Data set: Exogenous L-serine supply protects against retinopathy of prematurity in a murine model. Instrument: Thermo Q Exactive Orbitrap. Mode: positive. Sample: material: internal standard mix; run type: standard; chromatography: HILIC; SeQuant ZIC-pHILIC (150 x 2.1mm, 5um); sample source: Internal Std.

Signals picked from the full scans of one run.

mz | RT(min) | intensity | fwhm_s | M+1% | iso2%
165.113 | 4.99 | 4.5e4 | 116 | - | -
170.092 | 4.99 | 4.0e4 | 5 | - | -
156.076 | 4.99 | 3.9e4 | 7 | - | -
193.108 | 4.99 | 3.8e4 | 5 | - | -
153.077 | 4.99 | 3.7e4 | 5 | - | -
99.067 | 4.99 | 3.7e4 | 7 | - | -
165.077 | 4.99 | 3.5e4 | 5 | - | -
155.092 | 4.99 | 3.5e4 | 5 | - | -
148.086 | 4.99 | 3.4e4 | 5 | - | -
134.071 | 4.99 | 3.3e4 | 5 | - | -
141.077 | 4.99 | 3.3e4 | 7 | - | -
139.098 | 4.99 | 3.3e4 | 5 | - | -
138.102 | 4.99 | 3.1e4 | 5 | - | -
117.066 | 4.99 | 3.0e4 | 9 | - | -
164.093 | 4.99 | 3.0e4 | 5 | - | -
124.050 | 4.99 | 2.9e4 | 5 | - | -
126.102 | 4.99 | 2.9e4 | 9 | - | -
139.086 | 4.99 | 2.7e4 | 5 | - | -
187.003 | 4.99 | 2.5e4 | 7 | - | -
150.102 | 4.99 | 2.5e4 | 8 | - | -
142.061 | 4.99 | 2.5e4 | 7 | - | -
182.092 | 4.99 | 2.3e4 | 5 | - | -
175.097 | 4.99 | 2.3e4 | 7 | - | -
150.066 | 4.99 | 2.2e4 | 5 | - | -
184.107 | 4.99 | 2.1e4 | 5 | - | -
168.113 | 4.99 | 2.1e4 | 7 | - | -
135.066 | 4.99 | 2.0e4 | 14 | - | -
139.061 | 4.99 | 1.9e4 | 10 | - | -
161.082 | 4.99 | 1.9e4 | 7 | - | -
197.103 | 4.99 | 1.8e4 | 7 | - | -
120.056 | 4.99 | 1.7e4 | 10 | - | -
202.108 | 4.99 | 1.7e4 | 8 | - | -
144.076 | 4.99 | 1.7e4 | 7 | - | -
82.066 | 4.99 | 1.6e4 | 135 | - | -
121.076 | 4.99 | 1.4e4 | 9 | - | -
153.065 | 4.99 | 1.2e4 | 10 | - | -
106.053 | 4.99 | 1.0e4 | 159 | - | -
169.097 | 4.99 | 1.0e4 | 15 | - | -
151.086 | 4.99 | 9.9e3 | 25 | - | -
229.143 | 5.01 | 8.4e3 | 158 | - | -
316.283 | 5.01 | 6.1e3 | 40 | - | -
105.954 | 5.03 | 5.8e4 | 13 | - | -
89.035 | 5.03 | 4.2e4 | 5 | - | -
102.066 | 5.03 | 3.4e4 | 5 | - | -
91.051 | 5.03 | 2.4e4 | 7 | - | -
103.050 | 5.03 | 1.7e4 | 9 | - | -
173.080 | 5.03 | 8.3e3 | 217 | - | -
152.070 | 5.03 | 7.9e3 | 162 | - | -
208.127 | 5.10 | 1.1e4 | 143 | - | -
187.096 | 5.10 | 6.7e3 | 21 | - | -
338.340 | 5.12 | 5.4e4 | 1216 | - | -
250.085 | 5.12 | 1.1e4 | 59 | - | -
78.357 | 5.12 | 7.2e3 | 38 | - | -
258.975 | 5.12 | 6.9e3 | 13 | - | -
194.885 | 5.14 | 2.9e4 | 106 | - | -
284.330 | 5.14 | 1.2e4 | 162 | - | -
273.039 | 5.14 | 9.9e3 | 94 | - | -
379.237 | 5.14 | 8.5e3 | 39 | - | -
231.046 | 5.14 | 7.8e3 | 59 | - | -
259.117 | 5.14 | 6.9e3 | 62 | - | -
244.092 | 5.14 | 6.6e3 | 45 | - | -
420.951 | 5.14 | 6.3e3 | 21 | - | -
420.317 | 5.14 | 6.2e3 | 15 | - | -
680.478 | 5.14 | 6.1e3 | 8 | - | -
323.000 | 5.16 | 9.3e3 | 121 | - | -
124.072 | 5.19 | 1.6e4 | 17 | - | -
200.058 | 5.19 | 7.8e3 | 50 | - | -
192.887 | 5.21 | 3.1e4 | 106 | - | -
396.915 | 5.21 | 1.8e4 | 122 | - | -
326.843 | 5.21 | 9.7e3 | 119 | - | -
345.096 | 5.21 | 7.2e3 | 44 | - | -
352.908 | 5.21 | 6.1e3 | 15 | - | -
179.063 | 5.21 | 6.1e3 | 28 | - | -
355.933 | 5.23 | 6.9e3 | 34 | - | -
200.073 | 5.23 | 6.8e3 | 40 | - | -
220.990 | 5.23 | 6.5e3 | 18 | - | -
235.168 | 5.25 | 7.4e3 | 42 | - | -
69.045 | 5.27 | 5.3e4 | 14 | - | -
144.950 | 5.27 | 4.0e4 | 26 | - | -
238.914 | 5.27 | 6.3e3 | 27 | - | -
179.106 | 5.30 | 7.7e3 | 15 | - | -
167.993 | 5.30 | 6.6e3 | 15 | - | -
314.180 | 5.30 | 6.6e3 | 16 | - | -
182.081 | 5.30 | 6.5e3 | 12 | - | -
164.081 | 5.32 | 6.3e3 | 19 | - | -
342.974 | 5.34 | 6.1e3 | 16 | - | -
145.013 | 5.37 | 4.3e4 | 22 | - | -
184.920 | 5.37 | 1.7e4 | 8 | - | -
221.897 | 5.37 | 1.4e4 | 100 | - | -
174.112 | 5.37 | 7.2e3 | 24 | - | -
314.879 | 5.39 | 1.3e4 | 11 | - | -
210.898 | 5.39 | 9.9e3 | 105 | - | -
159.047 | 5.39 | 9.2e3 | 36 | - | -
244.190 | 5.39 | 7.9e3 | 69 | - | -
136.075 | 5.39 | 7.8e3 | 129 | - | -
515.411 | 5.39 | 6.9e3 | 28 | - | -
406.872 | 5.41 | 5.0e4 | 16 | - | -
367.844 | 5.41 | 3.4e4 | 16 | - | -
200.933 | 5.41 | 3.0e4 | 16 | - | -
489.835 | 5.41 | 2.6e4 | 11 | - | -
312.881 | 5.41 | 1.6e4 | 10 | - | -
222.024 | 5.41 | 1.2e4 | 16 | - | -
663.452 | 5.41 | 1.2e4 | 126 | - | -
273.060 | 5.41 | 1.1e4 | 113 | - | -
191.073 | 5.41 | 1.0e4 | 175 | - | -
420.317 | 5.41 | 1.0e4 | 20 | - | -
97.065 | 5.41 | 1.0e4 | 90 | - | -
127.075 | 5.41 | 9.8e3 | 181 | - | -
282.190 | 5.41 | 9.7e3 | 31 | - | -
369.841 | 5.41 | 9.2e3 | 16 | - | -
156.961 | 5.41 | 8.7e3 | 45 | - | -
122.008 | 5.41 | 8.5e3 | 11 | - | -
192.944 | 5.41 | 8.3e3 | 9 | - | -
199.984 | 5.41 | 7.9e3 | 159 | - | -
177.127 | 5.41 | 7.2e3 | 23 | - | -
160.096 | 5.41 | 6.7e3 | 47 | - | -
293.067 | 5.41 | 6.6e3 | 20 | - | -
98.097 | 5.41 | 6.4e3 | 24 | - | -
164.982 | 5.41 | 6.1e3 | 28 | - | -
184.920 | 5.43 | 4.7e4 | 15 | - | -
140.143 | 5.43 | 4.6e4 | 18 | - | -
365.846 | 5.43 | 3.4e4 | 19 | - | -
249.024 | 5.43 | 2.9e4 | 158 | - | -
307.918 | 5.43 | 2.9e4 | 16 | - | -
123.941 | 5.43 | 1.6e4 | 13 | - | -
202.931 | 5.43 | 1.3e4 | 19 | - | -
126.074 | 5.43 | 1.2e4 | 132 | - | -
135.101 | 5.43 | 6.9e3 | 48 | - | -
165.059 | 5.43 | 6.5e3 | 84 | - | -
123.117 | 5.43 | 6.2e3 | 33 | - | -
121.101 | 5.43 | 6.1e3 | 49 | - | -
204.014 | 5.46 | 8.1e3 | 116 | - | -
221.844 | 5.46 | 6.4e3 | 16 | - | -
184.002 | 5.48 | 1.4e4 | 15 | - | -
226.947 | 5.48 | 1.3e4 | 16 | - | -
272.943 | 5.48 | 1.2e4 | 19 | - | -
224.946 | 5.48 | 1.1e4 | 19 | - | -
78.357 | 5.48 | 7.7e3 | 40 | - | -
184.060 | 5.48 | 6.4e3 | 45 | - | -
252.125 | 5.48 | 6.2e3 | 11 | - | -
226.950 | 5.50 | 4.9e4 | 16 | - | -
199.008 | 5.50 | 3.8e4 | 157 | - | -
164.136 | 5.50 | 6.4e3 | 17 | - | -
93.070 | 5.50 | 6.0e3 | 38 | - | -
107.967 | 5.52 | 4.9e4 | 15 | - | -
224.948 | 5.52 | 2.7e4 | 16 | - | -
174.972 | 5.52 | 2.3e4 | 52 | - | -
245.058 | 5.52 | 1.3e4 | 15 | - | -
138.004 | 5.52 | 1.3e4 | 15 | - | -
275.946 | 5.52 | 1.1e4 | 17 | - | -
179.977 | 5.52 | 1.0e4 | 202 | - | -
327.969 | 5.52 | 1.0e4 | 7 | - | -
220.950 | 5.52 | 9.0e3 | 13 | - | -
306.926 | 5.52 | 9.0e3 | 13 | - | -
292.070 | 5.52 | 8.5e3 | 43 | - | -
157.085 | 5.52 | 6.4e3 | 36 | - | -
150.077 | 5.52 | 6.3e3 | 11 | - | -
259.981 | 5.55 | 5.2e4 | 15 | - | -
408.870 | 5.55 | 3.9e4 | 19 | - | -
170.117 | 5.55 | 3.6e4 | 29 | - | -
270.944 | 5.55 | 2.7e4 | 23 | - | -
335.914 | 5.55 | 2.4e4 | 17 | - | -
224.009 | 5.55 | 2.1e4 | 15 | - | -
298.930 | 5.55 | 2.1e4 | 13 | - | -
261.976 | 5.55 | 2.0e4 | 16 | - | -
218.955 | 5.55 | 1.9e4 | 16 | - | -
240.994 | 5.55 | 1.6e4 | 11 | - | -
223.890 | 5.55 | 1.4e4 | 8 | - | -
124.112 | 5.55 | 1.3e4 | 36 | - | -
297.922 | 5.55 | 1.2e4 | 19 | - | -
410.868 | 5.55 | 1.1e4 | 15 | - | -
226.008 | 5.55 | 1.1e4 | 15 | - | -
129.054 | 5.55 | 6.4e3 | 17 | - | -
122.009 | 5.57 | 2.9e4 | 12 | - | -
90.038 | 5.57 | 2.1e4 | 16 | - | -
138.055 | 5.57 | 1.4e4 | 54 | - | -
300.925 | 5.57 | 1.2e4 | 15 | - | -
337.912 | 5.57 | 9.8e3 | 16 | - | -
179.092 | 5.57 | 8.4e3 | 12 | - | -
153.999 | 5.57 | 8.2e3 | 9 | - | -
89.108 | 5.57 | 6.8e3 | 44 | - | -
140.045 | 5.57 | 6.6e3 | 12 | - | -
208.154 | 5.57 | 6.2e3 | 11 | - | -
106.086 | 5.59 | 4.2e4 | 19 | - | -
202.179 | 5.59 | 2.4e4 | 19 | - | -
106.032 | 5.59 | 2.1e4 | 28 | - | -
292.120 | 5.59 | 8.6e3 | 169 | - | -
150.066 | 5.59 | 7.8e3 | 19 | - | -
299.918 | 5.59 | 6.6e3 | 16 | - | -
161.020 | 5.61 | 2.7e4 | 17 | - | -
188.127 | 5.61 | 1.2e4 | 27 | - | -
197.962 | 5.61 | 8.8e3 | 12 | - | -
145.014 | 5.63 | 2.8e4 | 15 | - | -
167.025 | 5.63 | 6.0e3 | 19 | - | -
131.118 | 5.66 | 9.1e3 | 21 | - | -
152.948 | 5.66 | 8.9e3 | 74 | - | -
429.011 | 5.66 | 6.5e3 | 21 | - | -
160.180 | 5.66 | 6.4e3 | 23 | - | -
159.112 | 5.68 | 2.6e4 | 22 | - | -
125.096 | 5.68 | 1.0e4 | 45 | - | -
